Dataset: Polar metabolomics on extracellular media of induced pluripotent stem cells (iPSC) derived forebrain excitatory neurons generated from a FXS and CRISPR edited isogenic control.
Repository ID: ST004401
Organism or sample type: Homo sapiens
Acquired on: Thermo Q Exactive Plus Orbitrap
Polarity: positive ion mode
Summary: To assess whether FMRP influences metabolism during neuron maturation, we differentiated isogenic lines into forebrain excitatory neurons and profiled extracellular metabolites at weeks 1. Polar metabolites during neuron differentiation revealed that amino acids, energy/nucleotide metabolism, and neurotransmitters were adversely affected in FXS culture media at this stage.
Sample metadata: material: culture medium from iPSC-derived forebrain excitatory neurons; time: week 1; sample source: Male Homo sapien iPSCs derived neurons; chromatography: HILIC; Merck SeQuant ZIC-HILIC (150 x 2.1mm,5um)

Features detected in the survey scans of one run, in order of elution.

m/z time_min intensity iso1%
226.108 5.30 5.5e4 -
169.076 5.30 5.3e4 -
220.083 5.30 4.4e4 -
144.138 5.30 4.4e4 -
143.154 5.30 4.4e4 -
177.077 5.30 4.2e4 -
125.038 5.32 6.4e4 -
102.055 5.32 5.7e4 -
259.190 5.32 5.4e4 -
92.111 5.35 3.9e5 -
132.097 5.35 2.6e5 -
156.077 5.35 2.2e5 -
152.082 5.35 1.6e5 -
186.124 5.35 1.4e5 -
244.118 5.35 1.3e5 -
252.102 5.35 8.2e4 -
154.086 5.35 8.0e4 -
232.118 5.35 6.4e4 -
146.060 5.35 5.8e4 -
82.066 5.35 5.6e4 -
207.101 5.35 5.3e4 -
150.055 5.35 5.3e4 -
209.128 5.35 5.2e4 -
245.150 5.35 4.2e4 -
140.082 5.37 3.5e5 -
174.076 5.37 2.6e5 -
139.018 5.37 2.6e5 -
101.071 5.37 2.5e5 -
137.082 5.37 2.3e5 -
176.066 5.37 2.0e5 -
143.082 5.37 1.2e5 -
236.124 5.37 8.5e4 -
138.055 5.37 8.2e4 -
186.033 5.37 7.2e4 -
161.092 5.37 7.0e4 -
210.079 5.37 6.0e4 -
183.149 5.37 5.9e4 -
113.082 5.37 5.9e4 -
160.076 5.37 5.8e4 -
132.056 5.37 5.4e4 -
194.129 5.37 4.3e4 -
110.097 5.37 4.1e4 -
134.060 5.37 3.7e4 -
86.099 5.40 1.9e5 -
128.071 5.40 1.5e5 -
170.065 5.40 1.4e5 -
179.064 5.40 1.4e5 -
195.121 5.40 1.4e5 -
213.123 5.40 1.3e5 -
212.086 5.40 1.2e5 -
127.123 5.40 1.1e5 -
142.086 5.40 9.5e4 -
155.093 5.40 7.9e4 -
170.118 5.40 7.4e4 -
151.061 5.40 6.0e4 -
138.116 5.40 5.7e4 -
192.088 5.40 5.4e4 -
388.342 5.40 4.4e4 -
267.134 5.40 3.4e4 -
283.070 5.42 4.5e5 -
472.176 5.42 3.7e5 -
224.092 5.42 2.6e5 -
154.053 5.42 2.0e5 -
98.060 5.42 1.9e5 -
198.080 5.42 1.9e5 -
370.233 5.42 1.8e5 -
134.071 5.42 1.7e5 -
198.112 5.42 1.4e5 -
203.081 5.42 1.4e5 -
514.312 5.42 1.0e5 -
209.092 5.42 8.2e4 -
132.150 5.42 8.2e4 -
170.129 5.42 8.1e4 -
212.128 5.42 8.1e4 -
151.087 5.42 7.6e4 -
131.082 5.42 5.6e4 -
162.103 5.42 5.2e4 -
154.061 5.42 5.1e4 -
132.106 5.44 3.7e5 -
302.114 5.44 2.2e5 -
221.092 5.44 2.1e5 -
521.169 5.44 2.0e5 -
148.097 5.44 1.4e5 -
302.102 5.44 9.1e4 -
86.105 5.44 8.3e4 -
253.085 5.44 7.5e4 -
288.192 5.44 4.7e4 -
753.250 5.47 3.7e5 -
759.266 5.47 3.4e5 -
501.182 5.47 3.3e5 -
710.274 5.47 2.3e5 -
225.131 5.47 2.1e5 -
118.082 5.47 1.1e5 -
132.087 5.47 1.1e5 -
131.162 5.47 1.1e5 -
342.169 5.49 2.2e5 -
115.123 5.49 1.6e5 -
195.088 5.49 1.3e5 -
158.118 5.49 1.3e5 -
234.149 5.49 1.2e5 -
404.185 5.52 1.4e5 -
739.283 5.54 4.3e5 -
409.211 5.54 2.6e5 -
607.239 5.54 1.6e5 -
235.075 5.56 4.0e5 -
76.076 5.56 2.9e5 -
312.195 5.59 2.4e5 -
129.102 5.59 1.9e5 -
771.222 5.61 2.3e5 -
477.250 5.63 3.0e5 -
119.300 5.63 2.9e5 -
199.091 5.63 2.7e5 -
237.320 5.63 2.4e5 -
515.161 5.66 4.0e5 -
174.149 5.68 3.4e5 -
237.091 5.68 2.9e5 -
79.478 5.68 1.9e5 -
242.098 5.70 3.5e5 -
195.080 5.70 3.2e5 -
106.087 5.70 3.1e5 -
955.397 5.70 2.6e5 -
155.118 5.73 2.5e5 -
240.913 5.73 2.4e5 -
718.305 5.73 2.2e5 -
70.074 5.75 2.4e5 -
74.060 5.75 2.2e5 -
82.066 5.75 1.8e5 -
319.116 5.78 3.2e5 -
221.095 5.80 4.4e5 -
607.739 5.80 2.4e5 -
167.090 5.80 1.8e5 -
132.089 5.82 4.0e5 -
132.093 5.82 3.1e5 -
132.112 5.82 2.4e5 -
86.123 5.85 2.7e5 -
342.169 5.85 1.7e5 -
734.277 5.87 2.3e5 -
86.102 5.87 2.0e5 -
115.076 5.87 1.9e5 -
200.165 5.87 1.4e5 -
976.385 5.89 2.3e5 82
409.211 5.89 2.1e5 -
122.097 5.89 1.2e5 -
188.061 5.92 3.3e5 -
151.058 5.92 2.9e5 -
109.064 5.92 2.2e5 -
81.920 5.92 1.1e5 -
87.027 5.94 4.3e5 -
753.250 5.94 4.1e5 -
189.067 5.94 2.6e5 -
213.094 5.94 1.2e5 -
759.267 5.96 4.1e5 39
130.065 5.96 3.5e5 -
710.273 5.96 3.0e5 -
143.073 5.96 2.9e5 -
206.094 5.96 2.6e5 -
302.114 5.96 2.2e5 -
117.057 5.96 2.0e5 -
160.076 5.99 1.9e5 -
91.055 6.01 2.2e5 -
781.249 6.01 2.2e5 -
213.123 6.01 1.5e5 -
202.107 6.01 1.5e5 -
188.082 6.01 1.5e5 -
115.054 6.01 1.3e5 -
481.142 6.01 1.3e5 -
103.055 6.01 1.3e5 -
188.085 6.01 1.1e5 -
88.113 6.01 1.0e5 -
117.103 6.01 9.8e4 -
166.053 6.01 8.5e4 -
224.092 6.01 8.0e4 -
487.147 6.01 7.5e4 -
732.255 6.01 6.5e4 -
107.061 6.04 4.2e5 -
540.220 6.04 3.9e5 22
521.170 6.04 3.9e5 23
147.063 6.04 3.3e5 -
543.151 6.04 2.2e5 -
214.099 6.04 1.6e5 -
244.129 6.04 1.4e5 -
279.159 6.04 1.4e5 -
125.082 6.04 1.4e5 -
465.165 6.04 1.3e5 -
803.230 6.04 1.2e5 -
311.175 6.04 6.7e4 -
152.071 6.04 6.1e4 -
245.149 6.04 4.6e4 -
239.139 6.06 4.1e5 -
494.157 6.06 2.1e5 -
210.134 6.06 9.2e4 -
255.101 6.06 6.0e4 -
75.056 6.06 5.0e4 -
249.061 6.08 4.1e5 -
133.099 6.08 8.7e4 -
172.133 6.08 7.9e4 -
212.128 6.08 7.3e4 -
318.095 6.08 6.8e4 -
167.154 6.08 5.2e4 -
123.067 6.08 5.1e4 -
